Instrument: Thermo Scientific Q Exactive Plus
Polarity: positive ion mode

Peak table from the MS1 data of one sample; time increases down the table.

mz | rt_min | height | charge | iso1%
570.757 | 11.15 | 1.1e6 | - | -
570.356 | 11.15 | 1.1e6 | - | -
590.570 | 11.15 | 7.3e5 | - | -
590.972 | 11.15 | 7.2e5 | - | -
570.959 | 11.15 | 6.6e5 | - | -
583.960 | 11.15 | 6.6e5 | - | -
587.165 | 11.15 | 6.5e5 | - | -
587.566 | 11.15 | 6.2e5 | - | -
616.332 | 11.15 | 6.1e5 | - | -
567.152 | 11.15 | 5.6e5 | - | -
563.746 | 11.15 | 5.5e5 | - | -
560.342 | 11.15 | 5.4e5 | - | -
558.100 | 11.15 | 5.2e5 | - | -
557.849 | 11.15 | 5.1e5 | - | -
528.312 | 11.16 | 2.8e6 | 3 | 75
594.176 | 11.16 | 2.0e6 | - | -
594.377 | 11.16 | 1.7e6 | - | -
593.976 | 11.16 | 1.5e6 | - | -
579.362 | 11.16 | 1.3e6 | - | -
579.563 | 11.16 | 1.1e6 | - | -
594.578 | 11.16 | 1.0e6 | - | -
516.962 | 11.16 | 9.0e5 | 3 | 64
580.555 | 11.16 | 8.8e5 | - | -
522.637 | 11.16 | 8.4e5 | 3 | 76
579.161 | 11.16 | 8.3e5 | - | -
783.452 | 11.16 | 7.9e5 | 2 | 77
590.771 | 11.16 | 7.4e5 | - | -
580.756 | 11.16 | 7.2e5 | - | -
511.285 | 11.16 | 6.7e5 | - | -
587.366 | 11.16 | 6.4e5 | - | -
577.349 | 11.16 | 6.1e5 | - | -
746.415 | 11.16 | 6.0e5 | 2 | 70
576.948 | 11.16 | 5.6e5 | 1 | 59
583.759 | 11.16 | 5.2e5 | - | -
333.263 | 11.16 | 5.1e5 | - | -
579.764 | 11.16 | 5.0e5 | - | -
565.741 | 11.16 | 4.8e5 | - | -
602.981 | 11.17 | 1.7e6 | - | -
603.182 | 11.17 | 1.5e6 | - | -
602.780 | 11.17 | 1.2e6 | - | -
603.383 | 11.17 | 8.5e5 | - | -
262.237 | 11.17 | 8.0e5 | - | -
585.954 | 11.17 | 7.4e5 | - | -
589.360 | 11.17 | 6.7e5 | 1 | 53
599.577 | 11.17 | 6.6e5 | - | -
599.777 | 11.17 | 6.3e5 | - | -
586.155 | 11.17 | 5.8e5 | - | -
589.560 | 11.17 | 5.8e5 | - | -
596.171 | 11.17 | 5.1e5 | - | -
596.372 | 11.17 | 4.9e5 | - | -
484.286 | 11.19 | 2.0e6 | 3 | 65
588.167 | 11.19 | 1.1e6 | - | -
588.368 | 11.19 | 9.1e5 | - | -
587.966 | 11.19 | 9.0e5 | - | -
478.611 | 11.19 | 7.7e5 | 3 | 80
459.596 | 11.19 | 7.1e5 | - | -
472.936 | 11.19 | 6.6e5 | 3 | 73
588.570 | 11.19 | 5.9e5 | - | -
592.765 | 11.19 | 5.3e5 | - | -
573.352 | 11.19 | 4.8e5 | - | -
542.988 | 11.20 | 2.7e6 | 3 | 89
611.787 | 11.20 | 1.7e6 | - | -
611.987 | 11.20 | 1.4e6 | - | -
596.972 | 11.20 | 1.2e6 | - | -
611.586 | 11.20 | 1.2e6 | - | -
537.312 | 11.20 | 1.1e6 | 3 | 70
597.173 | 11.20 | 9.1e5 | - | -
598.165 | 11.20 | 8.3e5 | - | -
596.772 | 11.20 | 8.3e5 | - | -
525.961 | 11.20 | 7.9e5 | 3 | 96
608.381 | 11.20 | 7.7e5 | - | -
613.981 | 11.20 | 6.9e5 | - | -
604.976 | 11.20 | 6.7e5 | - | -
805.465 | 11.20 | 6.4e5 | 2 | 72
601.570 | 11.20 | 6.4e5 | - | -
597.963 | 11.20 | 6.1e5 | - | -
594.759 | 11.20 | 6.0e5 | 1 | 57
598.365 | 11.20 | 6.0e5 | - | -
597.374 | 11.20 | 5.7e5 | - | -
593.567 | 11.20 | 5.6e5 | - | -
594.960 | 11.20 | 5.4e5 | - | -
608.180 | 11.20 | 5.2e5 | - | -
605.177 | 11.20 | 5.1e5 | - | -
580.113 | 11.20 | 4.7e5 | - | -
432.310 | 11.21 | 3.4e6 | 1 | 31
547.303 | 11.21 | 2.5e6 | 1 | 29
498.962 | 11.21 | 2.2e6 | 3 | 69
620.792 | 11.21 | 1.5e6 | - | -
620.592 | 11.21 | 1.5e6 | - | -
605.777 | 11.21 | 1.3e6 | - | -
620.993 | 11.21 | 1.0e6 | - | -
620.391 | 11.21 | 1.0e6 | - | -
605.978 | 11.21 | 9.5e5 | - | -
605.576 | 11.21 | 9.3e5 | - | -
474.271 | 11.21 | 8.6e5 | 3 | 66
487.611 | 11.21 | 7.7e5 | 3 | 92
607.171 | 11.21 | 6.8e5 | - | -
606.970 | 11.21 | 6.6e5 | - | -
481.935 | 11.21 | 6.5e5 | 3 | 55
613.781 | 11.21 | 5.8e5 | - | -
